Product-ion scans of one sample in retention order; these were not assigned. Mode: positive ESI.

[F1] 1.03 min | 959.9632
m/z 959.9667 rel_int 100.0 | m/z 825.5556 rel_int 4.5 | m/z 792.1582 rel_int 3.7 | m/z 659.7871 rel_int 3.6 | m/z 955.8478 rel_int 3.4 | m/z 859.9694 rel_int 3.3 | m/z 834.8234 rel_int 3.1 | m/z 151.9456 rel_int 3.0 |
m/z 197.0571 rel_int 3.0 | m/z 644.7908 rel_int 2.8

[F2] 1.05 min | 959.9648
m/z 959.9683 rel_int 100.0 | m/z 761.1017 rel_int 5.7 | m/z 528.7264 rel_int 5.1 | m/z 457.3942 rel_int 4.8 | m/z 807.6158 rel_int 4.2 | m/z 955.4409 rel_int 4.1 | m/z 332.3999 rel_int 4.1 | m/z 634.5309 rel_int 3.8 |
m/z 943.9705 rel_int 3.8 | m/z 738.3485 rel_int 3.7

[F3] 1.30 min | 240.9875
m/z 162.9741 rel_int 100.0 | m/z 180.9837 rel_int 30.7 | m/z 163.9789 rel_int 11.3 | m/z 160.0542 rel_int 8.0 | m/z 164.9698 rel_int 7.0 | m/z 182.9798 rel_int 6.5 | m/z 198.9975 rel_int 6.4 | m/z 166.0317 rel_int 5.7 |
m/z 163.9596 rel_int 5.5 | m/z 191.8829 rel_int 5.5

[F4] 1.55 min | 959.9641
m/z 959.9644 rel_int 100.0 | m/z 726.8138 rel_int 6.4 | m/z 957.9849 rel_int 6.3 | m/z 775.6893 rel_int 5.6 | m/z 807.0723 rel_int 5.1 | m/z 400.8458 rel_int 4.9 | m/z 848.5890 rel_int 4.9 | m/z 731.7159 rel_int 4.8 |
m/z 711.3779 rel_int 4.7 | m/z 273.1295 rel_int 4.6

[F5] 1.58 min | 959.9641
m/z 959.9634 rel_int 100.0 | m/z 957.9911 rel_int 8.0 | m/z 873.1522 rel_int 5.3 | m/z 913.5687 rel_int 5.0 | m/z 774.3377 rel_int 4.6 | m/z 781.1654 rel_int 4.5 | m/z 656.7073 rel_int 4.3 | m/z 789.6050 rel_int 4.3 |
m/z 835.6511 rel_int 4.0 | m/z 434.3513 rel_int 3.9

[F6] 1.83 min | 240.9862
m/z 162.9732 rel_int 100.0 | m/z 180.9830 rel_int 23.3 | m/z 163.9781 rel_int 11.1 | m/z 176.9570 rel_int 5.8 | m/z 196.9198 rel_int 5.8 | m/z 207.0003 rel_int 5.8 | m/z 114.9532 rel_int 5.4 | m/z 127.1203 rel_int 5.4 |
m/z 166.9588 rel_int 5.3 | m/z 197.1908 rel_int 5.3

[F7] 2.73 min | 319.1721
m/z 319.1736 rel_int 100.0 | m/z 162.9739 rel_int 30.2 | m/z 240.9895 rel_int 20.6 | m/z 317.1095 rel_int 6.9 | m/z 180.9829 rel_int 6.3 | m/z 179.9633 rel_int 5.9 | m/z 247.0621 rel_int 5.6 | m/z 275.9293 rel_int 5.5 |
m/z 168.9528 rel_int 5.3 | m/z 77.8918 rel_int 5.2

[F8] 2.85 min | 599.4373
m/z 599.4383 rel_int 100.0 | m/z 567.4145 rel_int 35.3 | m/z 373.2706 rel_int 18.5 | m/z 310.2003 rel_int 13.3 | m/z 188.1270 rel_int 12.9 | m/z 568.4150 rel_int 10.7 | m/z 374.2697 rel_int 10.5 | m/z 372.2864 rel_int 6.6 |
m/z 528.5073 rel_int 6.2 | m/z 311.2034 rel_int 5.8

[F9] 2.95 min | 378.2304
m/z 378.2332 rel_int 100.0 | m/z 310.2070 rel_int 20.3 | m/z 170.1182 rel_int 20.1 | m/z 227.1794 rel_int 18.2 | m/z 342.1670 rel_int 17.4 | m/z 363.2228 rel_int 16.2 | m/z 257.0955 rel_int 16.0 | m/z 205.0756 rel_int 14.1 |
m/z 376.2200 rel_int 13.5 | m/z 305.1881 rel_int 13.1

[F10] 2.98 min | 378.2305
m/z 378.2285 rel_int 100.0 | m/z 170.1165 rel_int 27.9 | m/z 185.1641 rel_int 20.2 | m/z 310.2005 rel_int 16.2 | m/z 171.1252 rel_int 15.8 | m/z 337.1776 rel_int 15.6 | m/z 370.2359 rel_int 15.4 | m/z 303.1698 rel_int 12.5 |
m/z 376.2013 rel_int 12.3 | m/z 294.1303 rel_int 10.4

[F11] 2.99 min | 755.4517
m/z 755.4547 rel_int 100.0 | m/z 607.4003 rel_int 51.8 | m/z 114.1271 rel_int 40.1 | m/z 188.0559 rel_int 22.5 | m/z 609.3951 rel_int 20.0 | m/z 608.4054 rel_int 18.4 | m/z 336.2720 rel_int 12.5 | m/z 751.4872 rel_int 12.5 |
m/z 170.1231 rel_int 12.3 | m/z 751.5326 rel_int 12.1

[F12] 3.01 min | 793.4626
m/z 793.4600 rel_int 100.0 | m/z 693.2216 rel_int 14.4 | m/z 154.1244 rel_int 12.5 | m/z 666.0481 rel_int 12.1 | m/z 409.0725 rel_int 11.9 | m/z 300.1689 rel_int 11.2 | m/z 548.8500 rel_int 10.4 | m/z 695.8287 rel_int 10.4 |
m/z 791.4531 rel_int 10.4 | m/z 677.2884 rel_int 10.2

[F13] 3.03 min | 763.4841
m/z 763.4852 rel_int 100.0 | m/z 336.1810 rel_int 42.8 | m/z 186.1493 rel_int 30.0 | m/z 100.1120 rel_int 24.2 | m/z 337.1798 rel_int 18.5 | m/z 656.3890 rel_int 18.4 | m/z 490.2773 rel_int 14.9 | m/z 304.1548 rel_int 13.6 |
m/z 458.2405 rel_int 13.4 | m/z 760.5237 rel_int 12.8

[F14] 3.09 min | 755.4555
m/z 755.4547 rel_int 100.0 | m/z 607.4031 rel_int 44.5 | m/z 608.4041 rel_int 16.6 | m/z 575.3754 rel_int 4.7 | m/z 438.2910 rel_int 4.1 | m/z 609.4086 rel_int 4.0 | m/z 420.2818 rel_int 2.4 | m/z 412.2779 rel_int 2.2 |
m/z 439.3008 rel_int 1.9 | m/z 336.1830 rel_int 1.8

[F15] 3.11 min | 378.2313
m/z 378.2311 rel_int 100.0 | m/z 310.1977 rel_int 8.3 | m/z 138.0909 rel_int 7.0 | m/z 170.1169 rel_int 6.4 | m/z 304.7035 rel_int 5.5 | m/z 336.1823 rel_int 5.1 | m/z 156.1019 rel_int 4.5 | m/z 188.0551 rel_int 4.4 |
m/z 337.1830 rel_int 4.3 | m/z 185.1673 rel_int 4.3

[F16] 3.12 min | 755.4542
m/z 755.4548 rel_int 100.0 | m/z 607.4050 rel_int 39.4 | m/z 608.4059 rel_int 13.5 | m/z 609.4144 rel_int 7.5 | m/z 420.2807 rel_int 6.6 | m/z 751.4739 rel_int 5.3 | m/z 438.2939 rel_int 4.6 | m/z 753.4879 rel_int 4.2 |
m/z 532.3812 rel_int 3.9 | m/z 677.0505 rel_int 3.7

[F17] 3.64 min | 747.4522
m/z 747.4541 rel_int 100.0 | m/z 715.4248 rel_int 67.2 | m/z 458.2502 rel_int 34.4 | m/z 521.3221 rel_int 29.4 | m/z 336.1781 rel_int 20.3 | m/z 522.3267 rel_int 19.7 | m/z 716.4279 rel_int 19.0 | m/z 310.2021 rel_int 15.4 |
m/z 567.3831 rel_int 14.6 | m/z 730.4483 rel_int 9.8

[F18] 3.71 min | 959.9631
m/z 959.9645 rel_int 100.0 | m/z 705.4603 rel_int 9.9 | m/z 767.3631 rel_int 8.8 | m/z 854.5019 rel_int 8.2 | m/z 865.6453 rel_int 8.1 | m/z 844.8012 rel_int 7.2 | m/z 885.7065 rel_int 7.2 | m/z 902.3406 rel_int 7.2 |
m/z 645.0478 rel_int 7.1 | m/z 887.2177 rel_int 7.1

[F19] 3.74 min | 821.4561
m/z 821.4576 rel_int 100.0 | m/z 818.4785 rel_int 25.6 | m/z 787.4336 rel_int 14.3 | m/z 817.4136 rel_int 13.0 | m/z 769.1065 rel_int 12.6 | m/z 315.1157 rel_int 12.4 | m/z 497.2560 rel_int 12.0 | m/z 795.3536 rel_int 12.0 |
m/z 550.7735 rel_int 11.5 | m/z 684.7793 rel_int 11.5

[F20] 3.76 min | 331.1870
m/z 331.1879 rel_int 100.0 | m/z 293.1292 rel_int 12.6 | m/z 329.1677 rel_int 9.0 | m/z 263.0788 rel_int 7.1 | m/z 314.7111 rel_int 6.4 | m/z 252.1945 rel_int 6.2 | m/z 273.1887 rel_int 6.1 | m/z 279.1060 rel_int 6.1 |
m/z 145.0693 rel_int 6.0 | m/z 216.8663 rel_int 6.0

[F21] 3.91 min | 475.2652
m/z 475.2669 rel_int 100.0 | m/z 375.1773 rel_int 20.2 | m/z 341.1884 rel_int 11.5 | m/z 461.8063 rel_int 10.7 | m/z 408.4533 rel_int 10.6 | m/z 166.0882 rel_int 10.4 | m/z 447.2009 rel_int 9.5 | m/z 396.2881 rel_int 8.9 |
m/z 412.0858 rel_int 8.9 | m/z 458.2245 rel_int 8.9

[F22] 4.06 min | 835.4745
m/z 835.4771 rel_int 100.0 | m/z 833.4401 rel_int 6.3 | m/z 616.8855 rel_int 5.7 | m/z 778.9854 rel_int 5.5 | m/z 633.8185 rel_int 5.3 | m/z 176.0712 rel_int 5.1 | m/z 381.1950 rel_int 4.9 | m/z 638.1705 rel_int 4.7 |
m/z 714.6835 rel_int 4.7 | m/z 633.1823 rel_int 4.6

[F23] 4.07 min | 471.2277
m/z 259.1283 rel_int 100.0 | m/z 412.2390 rel_int 81.4 | m/z 375.1750 rel_int 78.3 | m/z 471.2244 rel_int 68.2 | m/z 270.9822 rel_int 50.4 | m/z 355.1783 rel_int 46.5 | m/z 341.2175 rel_int 42.6 | m/z 422.7274 rel_int 42.6 |
m/z 364.8083 rel_int 41.1 | m/z 131.0848 rel_int 40.3

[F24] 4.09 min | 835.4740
m/z 835.4691 rel_int 100.0 | m/z 735.3702 rel_int 9.7 | m/z 543.7744 rel_int 8.5 | m/z 582.7648 rel_int 8.3 | m/z 732.7601 rel_int 8.3 | m/z 793.1130 rel_int 8.3 | m/z 393.1042 rel_int 8.2 | m/z 831.7819 rel_int 8.2 |
m/z 643.2437 rel_int 8.0 | m/z 394.2733 rel_int 7.9

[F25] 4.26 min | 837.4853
m/z 837.4887 rel_int 100.0 | m/z 835.4720 rel_int 68.2 | m/z 162.0954 rel_int 13.6 | m/z 476.7377 rel_int 11.2 | m/z 601.9390 rel_int 10.5 | m/z 783.6373 rel_int 10.5 | m/z 720.4372 rel_int 10.3 | m/z 759.2522 rel_int 9.9 |
m/z 496.0827 rel_int 9.7 | m/z 327.1696 rel_int 9.5

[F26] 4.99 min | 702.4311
m/z 521.3220 rel_int 100.0 | m/z 522.3251 rel_int 31.1 | m/z 670.4070 rel_int 22.2 | m/z 702.4369 rel_int 19.1 | m/z 523.3290 rel_int 18.8 | m/z 336.1811 rel_int 16.1 | m/z 304.1535 rel_int 12.5 | m/z 138.0917 rel_int 8.1 |
m/z 154.1239 rel_int 6.7 | m/z 671.4101 rel_int 6.0

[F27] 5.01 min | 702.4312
m/z 521.3209 rel_int 100.0 | m/z 522.3226 rel_int 34.6 | m/z 702.4301 rel_int 31.0 | m/z 670.4069 rel_int 17.3 | m/z 336.1802 rel_int 17.3 | m/z 671.4061 rel_int 6.3 | m/z 138.0914 rel_int 6.3 | m/z 186.1493 rel_int 6.1 |
m/z 523.3322 rel_int 5.6 | m/z 304.1530 rel_int 5.2

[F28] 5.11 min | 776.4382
m/z 776.4379 rel_int 100.0 | m/z 511.3420 rel_int 2.6 | m/z 581.3236 rel_int 2.6 | m/z 646.3475 rel_int 2.6 | m/z 773.4566 rel_int 2.5 | m/z 735.2197 rel_int 2.4 | m/z 741.4340 rel_int 2.3 | m/z 669.8244 rel_int 2.3 |
m/z 679.1913 rel_int 2.3 | m/z 738.0883 rel_int 2.3

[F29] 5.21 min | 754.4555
m/z 559.3307 rel_int 100.0 | m/z 560.3356 rel_int 34.2 | m/z 188.0527 rel_int 23.4 | m/z 754.4561 rel_int 21.6 | m/z 561.3339 rel_int 14.6 | m/z 205.0799 rel_int 12.4 | m/z 374.1918 rel_int 7.8 | m/z 722.4307 rel_int 6.1 |
m/z 260.1624 rel_int 5.4 | m/z 154.1237 rel_int 4.6

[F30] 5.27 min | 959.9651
m/z 959.9656 rel_int 100.0 | m/z 599.2802 rel_int 5.3 | m/z 851.1188 rel_int 4.6 | m/z 374.1744 rel_int 4.4 | m/z 843.1415 rel_int 4.4 | m/z 886.5893 rel_int 4.2 | m/z 911.2353 rel_int 4.1 | m/z 916.0665 rel_int 4.0 |
m/z 895.9245 rel_int 3.8 | m/z 873.6574 rel_int 3.7

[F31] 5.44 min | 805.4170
m/z 805.4187 rel_int 100.0 | m/z 107.9670 rel_int 11.7 | m/z 659.3572 rel_int 11.4 | m/z 765.5776 rel_int 8.6 | m/z 666.9325 rel_int 8.3 | m/z 680.3787 rel_int 8.3 | m/z 699.6042 rel_int 7.6 | m/z 408.8595 rel_int 7.5 |
m/z 164.1035 rel_int 7.2 | m/z 715.6205 rel_int 7.2

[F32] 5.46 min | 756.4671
m/z 559.3320 rel_int 100.0 | m/z 561.3431 rel_int 71.7 | m/z 562.3506 rel_int 38.1 | m/z 560.3301 rel_int 21.2 | m/z 188.0503 rel_int 21.0 | m/z 205.0802 rel_int 19.8 | m/z 207.0934 rel_int 19.5 | m/z 206.0829 rel_int 19.4 |
m/z 191.0704 rel_int 17.8 | m/z 190.0698 rel_int 17.1

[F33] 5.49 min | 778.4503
m/z 778.4509 rel_int 100.0 | m/z 776.4360 rel_int 54.6 | m/z 516.3351 rel_int 2.5 | m/z 775.3676 rel_int 2.3 | m/z 718.8026 rel_int 2.0 | m/z 776.5423 rel_int 2.0 | m/z 685.3711 rel_int 2.0 | m/z 447.1752 rel_int 1.9 |
m/z 255.0473 rel_int 1.8 | m/z 539.5869 rel_int 1.8

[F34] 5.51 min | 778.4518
m/z 778.4529 rel_int 100.0 | m/z 776.4354 rel_int 32.2 | m/z 582.3376 rel_int 1.9 | m/z 318.2271 rel_int 1.8 | m/z 607.1948 rel_int 1.7 | m/z 222.1270 rel_int 1.6 | m/z 244.9892 rel_int 1.6 | m/z 581.3024 rel_int 1.5 |
m/z 698.7568 rel_int 1.5 | m/z 725.7355 rel_int 1.4

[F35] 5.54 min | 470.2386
m/z 470.2377 rel_int 100.0 | m/z 397.1840 rel_int 14.7 | m/z 376.2481 rel_int 14.2 | m/z 409.2216 rel_int 11.7 | m/z 415.0852 rel_int 10.5 | m/z 411.1933 rel_int 10.3 | m/z 392.6747 rel_int 10.0 | m/z 220.1086 rel_int 8.5 |
m/z 109.1034 rel_int 8.0 | m/z 206.8516 rel_int 7.7

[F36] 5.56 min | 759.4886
m/z 561.3457 rel_int 100.0 | m/z 759.4896 rel_int 93.7 | m/z 562.3494 rel_int 51.5 | m/z 190.0689 rel_int 50.1 | m/z 757.4694 rel_int 24.3 | m/z 521.3195 rel_int 24.1 | m/z 376.2047 rel_int 20.9 | m/z 563.3441 rel_int 18.8 |
m/z 560.3295 rel_int 17.5 | m/z 756.4573 rel_int 15.1

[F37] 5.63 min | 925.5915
m/z 922.0084 rel_int 100.0 | m/z 923.0126 rel_int 34.0 | m/z 924.0151 rel_int 14.5 | m/z 789.9792 rel_int 13.8 | m/z 677.9617 rel_int 7.6 | m/z 565.9644 rel_int 6.3 | m/z 790.0283 rel_int 4.5 | m/z 393.1753 rel_int 4.1 |
m/z 790.1968 rel_int 3.5 | m/z 286.2504 rel_int 3.2

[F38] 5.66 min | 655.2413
m/z 655.2413 rel_int 100.0 | m/z 653.3024 rel_int 14.1 | m/z 569.2402 rel_int 13.9 | m/z 551.2031 rel_int 13.0 | m/z 553.1956 rel_int 12.6 | m/z 523.1973 rel_int 11.4 | m/z 591.7657 rel_int 10.8 | m/z 476.2289 rel_int 10.6 |
m/z 233.1232 rel_int 9.8 | m/z 309.2056 rel_int 9.8

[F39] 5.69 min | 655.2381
m/z 655.2416 rel_int 100.0 | m/z 568.2383 rel_int 14.3 | m/z 279.8580 rel_int 8.9 | m/z 607.2147 rel_int 8.9 | m/z 569.2416 rel_int 8.7 | m/z 523.1961 rel_int 8.4 | m/z 551.2215 rel_int 8.4 | m/z 536.2126 rel_int 8.0 |
m/z 486.3422 rel_int 7.6 | m/z 550.2276 rel_int 7.3

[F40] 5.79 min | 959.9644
m/z 959.9659 rel_int 100.0 | m/z 135.1379 rel_int 4.6 | m/z 167.1080 rel_int 4.6 | m/z 847.7191 rel_int 4.5 | m/z 860.8145 rel_int 4.5 | m/z 865.0653 rel_int 4.5 | m/z 878.9896 rel_int 4.3 | m/z 842.6790 rel_int 4.2 |
m/z 712.2432 rel_int 4.1 | m/z 552.3626 rel_int 4.0

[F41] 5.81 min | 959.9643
m/z 959.9647 rel_int 100.0 | m/z 869.3898 rel_int 4.6 | m/z 632.5162 rel_int 4.3 | m/z 820.2268 rel_int 4.3 | m/z 805.1448 rel_int 3.6 | m/z 836.7322 rel_int 3.6 | m/z 486.8643 rel_int 3.6 | m/z 741.4500 rel_int 3.6 |
m/z 729.8054 rel_int 3.4 | m/z 839.1349 rel_int 3.4

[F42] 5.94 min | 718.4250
m/z 718.4280 rel_int 100.0 | m/z 686.4001 rel_int 65.2 | m/z 458.2508 rel_int 35.2 | m/z 687.4084 rel_int 28.8 | m/z 310.2061 rel_int 23.4 | m/z 459.2505 rel_int 11.7 | m/z 538.3569 rel_int 11.2 | m/z 154.1220 rel_int 10.7 |
m/z 688.4179 rel_int 7.7 | m/z 336.1807 rel_int 6.9

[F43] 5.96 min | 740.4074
m/z 740.4083 rel_int 100.0 | m/z 592.3531 rel_int 26.0 | m/z 594.3640 rel_int 8.1 | m/z 226.9632 rel_int 7.6 | m/z 349.1682 rel_int 5.8 | m/z 395.2440 rel_int 5.4 | m/z 423.3127 rel_int 5.1 | m/z 577.3096 rel_int 5.1 |
m/z 593.3523 rel_int 5.1 | m/z 719.4001 rel_int 4.8

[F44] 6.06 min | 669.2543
m/z 669.2559 rel_int 100.0 | m/z 568.2274 rel_int 11.2 | m/z 553.2030 rel_int 6.2 | m/z 539.2267 rel_int 5.8 | m/z 523.1918 rel_int 4.0 | m/z 596.2200 rel_int 4.0 | m/z 541.2302 rel_int 3.8 | m/z 551.2266 rel_int 3.6 |
m/z 540.2291 rel_int 3.3 | m/z 524.2415 rel_int 3.2

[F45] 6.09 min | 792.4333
m/z 792.4346 rel_int 100.0 | m/z 313.2722 rel_int 9.6 | m/z 789.4265 rel_int 7.4 | m/z 549.2859 rel_int 6.2 | m/z 582.3175 rel_int 4.1 | m/z 790.4253 rel_int 4.1 | m/z 581.3039 rel_int 3.9 | m/z 583.3283 rel_int 2.9 |
m/z 703.2360 rel_int 2.7 | m/z 502.6964 rel_int 2.5

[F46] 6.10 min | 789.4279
m/z 789.4275 rel_int 100.0 | m/z 582.3211 rel_int 55.3 | m/z 549.2754 rel_int 49.0 | m/z 596.9287 rel_int 40.0 | m/z 581.3108 rel_int 36.3 | m/z 409.6606 rel_int 29.5 | m/z 170.1112 rel_int 28.4 | m/z 174.0276 rel_int 27.4 |
m/z 248.1709 rel_int 26.8 | m/z 756.2434 rel_int 26.3

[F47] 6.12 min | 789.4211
m/z 581.3139 rel_int 100.0 | m/z 789.4111 rel_int 58.0 | m/z 325.0952 rel_int 45.6 | m/z 550.2988 rel_int 41.4 | m/z 505.3865 rel_int 34.9 | m/z 313.2750 rel_int 34.3 | m/z 661.2847 rel_int 34.3 | m/z 712.2855 rel_int 34.3 |
m/z 365.9991 rel_int 32.0 | m/z 550.5909 rel_int 30.2

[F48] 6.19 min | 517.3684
m/z 517.3713 rel_int 100.0 | m/z 515.3196 rel_int 76.0 | m/z 498.4865 rel_int 10.4 | m/z 485.2924 rel_int 10.2 | m/z 403.7003 rel_int 9.0 | m/z 324.2312 rel_int 8.0 | m/z 515.1076 rel_int 7.3 | m/z 400.1489 rel_int 7.0 |
m/z 458.2075 rel_int 7.0 | m/z 441.3004 rel_int 6.9

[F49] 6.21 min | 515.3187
m/z 515.3191 rel_int 100.0 | m/z 333.1479 rel_int 4.1 | m/z 506.7650 rel_int 4.1 | m/z 273.2809 rel_int 4.0 | m/z 484.2508 rel_int 3.6 | m/z 238.9857 rel_int 3.5 | m/z 363.0127 rel_int 3.4 | m/z 506.2504 rel_int 3.4 |
m/z 255.0698 rel_int 3.3 | m/z 378.9254 rel_int 3.3

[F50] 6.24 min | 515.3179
m/z 515.3184 rel_int 100.0 | m/z 441.3021 rel_int 5.4 | m/z 239.2380 rel_int 5.0 | m/z 403.2043 rel_int 4.2 | m/z 158.1261 rel_int 4.0 | m/z 258.9306 rel_int 4.0 | m/z 472.8124 rel_int 3.9 | m/z 489.2655 rel_int 3.9 |
m/z 464.2216 rel_int 3.8 | m/z 353.9454 rel_int 3.8

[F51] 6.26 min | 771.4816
m/z 771.4828 rel_int 100.0 | m/z 154.1235 rel_int 10.6 | m/z 738.4266 rel_int 9.6 | m/z 685.3815 rel_int 5.2 | m/z 496.2659 rel_int 4.4 | m/z 635.8044 rel_int 4.2 | m/z 766.7123 rel_int 4.0 | m/z 135.0639 rel_int 3.9 |
m/z 310.9932 rel_int 3.8 | m/z 607.5528 rel_int 3.8

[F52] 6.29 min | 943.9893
m/z 943.9927 rel_int 100.0 | m/z 601.4309 rel_int 12.5 | m/z 226.9541 rel_int 9.6 | m/z 771.4321 rel_int 9.3 | m/z 137.1329 rel_int 8.3 | m/z 809.4093 rel_int 8.0 | m/z 549.4335 rel_int 7.4 | m/z 617.4436 rel_int 7.4 |
m/z 845.3855 rel_int 7.4 | m/z 737.1964 rel_int 7.3

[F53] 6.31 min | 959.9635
m/z 959.9670 rel_int 100.0 | m/z 301.1390 rel_int 6.3 | m/z 887.2179 rel_int 5.9 | m/z 873.7165 rel_int 5.8 | m/z 876.3072 rel_int 5.8 | m/z 882.6228 rel_int 5.8 | m/z 847.3256 rel_int 5.6 | m/z 205.2088 rel_int 5.5 |
m/z 371.1774 rel_int 5.2 | m/z 727.4581 rel_int 5.2

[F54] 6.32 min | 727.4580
m/z 727.4583 rel_int 100.0 | m/z 486.2720 rel_int 4.2 | m/z 457.8836 rel_int 4.1 | m/z 725.3980 rel_int 3.9 | m/z 243.1310 rel_int 3.6 | m/z 464.2518 rel_int 3.6 | m/z 517.2328 rel_int 3.6 | m/z 274.1469 rel_int 3.4 |
m/z 617.1677 rel_int 3.2 | m/z 722.4953 rel_int 3.2

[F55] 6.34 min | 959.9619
m/z 959.9653 rel_int 100.0 | m/z 616.4161 rel_int 7.4 | m/z 799.3496 rel_int 7.0 | m/z 820.4780 rel_int 7.0 | m/z 226.9558 rel_int 6.9 | m/z 873.8104 rel_int 6.9 | m/z 541.0630 rel_int 6.6 | m/z 238.0388 rel_int 6.5 |
m/z 884.8950 rel_int 6.5 | m/z 885.2207 rel_int 6.5

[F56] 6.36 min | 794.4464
m/z 794.4489 rel_int 100.0 | m/z 792.4371 rel_int 47.8 | m/z 727.4571 rel_int 11.2 | m/z 583.3254 rel_int 8.0 | m/z 728.4636 rel_int 7.0 | m/z 313.2748 rel_int 6.8 | m/z 792.3556 rel_int 5.5 | m/z 649.1232 rel_int 5.0 |
m/z 584.3469 rel_int 4.9 | m/z 628.3831 rel_int 4.5

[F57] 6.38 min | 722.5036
m/z 722.4961 rel_int 100.0 | m/z 257.1495 rel_int 92.2 | m/z 577.2380 rel_int 81.2 | m/z 227.1236 rel_int 75.0 | m/z 690.8969 rel_int 73.4 | m/z 211.2054 rel_int 71.9 | m/z 339.2826 rel_int 71.9 | m/z 441.2852 rel_int 70.3 |
m/z 213.0956 rel_int 68.8 | m/z 310.2003 rel_int 68.8

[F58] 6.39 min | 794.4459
m/z 794.4449 rel_int 100.0 | m/z 792.4334 rel_int 36.1 | m/z 583.3310 rel_int 10.9 | m/z 551.2958 rel_int 9.5 | m/z 581.3027 rel_int 7.5 | m/z 727.4559 rel_int 6.8 | m/z 454.7496 rel_int 6.1 | m/z 643.1984 rel_int 5.6 |
m/z 309.2090 rel_int 5.2 | m/z 482.8671 rel_int 5.1

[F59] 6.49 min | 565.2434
m/z 565.2461 rel_int 100.0 | m/z 547.2317 rel_int 16.0 | m/z 522.2198 rel_int 15.9 | m/z 550.2214 rel_int 14.9 | m/z 521.2151 rel_int 11.1 | m/z 493.7755 rel_int 9.3 | m/z 508.2430 rel_int 8.9 | m/z 491.2400 rel_int 8.8 |
m/z 551.2209 rel_int 8.3 | m/z 296.0349 rel_int 8.0

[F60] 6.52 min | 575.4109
m/z 575.4119 rel_int 100.0 | m/z 477.2113 rel_int 6.5 | m/z 447.3018 rel_int 5.4 | m/z 133.0865 rel_int 5.2 | m/z 149.1321 rel_int 5.1 | m/z 422.8217 rel_int 5.0 | m/z 307.1546 rel_int 4.9 | m/z 359.1621 rel_int 4.9 |
m/z 424.9774 rel_int 4.9 | m/z 538.5288 rel_int 4.7

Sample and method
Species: Cyanobacteria
Acquired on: maXis
Preparation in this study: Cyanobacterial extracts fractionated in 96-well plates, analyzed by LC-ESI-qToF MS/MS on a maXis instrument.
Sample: method: LC-ESI-qToF MS/MS, maXis
Title: Cyanobacteria
